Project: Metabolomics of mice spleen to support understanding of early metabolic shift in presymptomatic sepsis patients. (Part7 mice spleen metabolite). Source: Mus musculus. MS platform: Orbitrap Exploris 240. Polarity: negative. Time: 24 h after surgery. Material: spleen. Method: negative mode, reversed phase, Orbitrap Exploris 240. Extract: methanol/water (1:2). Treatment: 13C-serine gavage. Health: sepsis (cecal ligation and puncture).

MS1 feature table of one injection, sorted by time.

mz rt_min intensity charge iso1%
375.121 6.42 2.1e5 - -
647.327 6.42 1.4e5 2 73
336.106 6.42 1.3e5 - -
513.305 6.42 1.2e5 - -
407.144 6.44 5.3e5 - -
778.459 6.44 3.6e5 1 36
651.302 6.44 3.5e5 2 88
428.044 6.44 2.0e5 1 22
555.286 6.44 1.9e5 - -
393.076 6.44 1.8e5 - -
300.135 6.44 1.5e5 - -
361.138 6.44 1.4e5 - -
342.167 6.44 6.8e4 - -
584.255 6.45 3.4e5 - -
438.073 6.45 3.4e5 1 19
761.385 6.45 2.8e5 1 39
383.047 6.45 1.6e5 - -
506.239 6.45 1.4e5 - -
85.105 6.45 9.4e4 - -
608.367 6.45 8.8e4 - -
235.109 6.45 8.2e4 - -
85.160 6.45 7.8e4 - -
961.482 6.45 7.7e4 2 105
315.133 6.45 7.0e4 - -
954.473 6.45 6.8e4 - -
330.204 6.47 4.3e5 1 15
428.202 6.47 1.8e5 - -
213.964 6.47 1.7e5 - -
798.439 6.47 1.2e5 2 85
334.178 6.47 1.2e5 - -
533.258 6.47 1.1e5 - -
392.183 6.47 8.7e4 - -
419.242 6.47 8.0e4 - -
350.185 6.47 6.2e4 - -
388.094 6.48 5.2e5 - -
848.417 6.48 3.8e5 2 104
322.141 6.48 3.3e5 - -
436.134 6.48 3.2e5 - -
358.117 6.48 2.3e5 - -
734.837 6.48 1.5e5 2 69
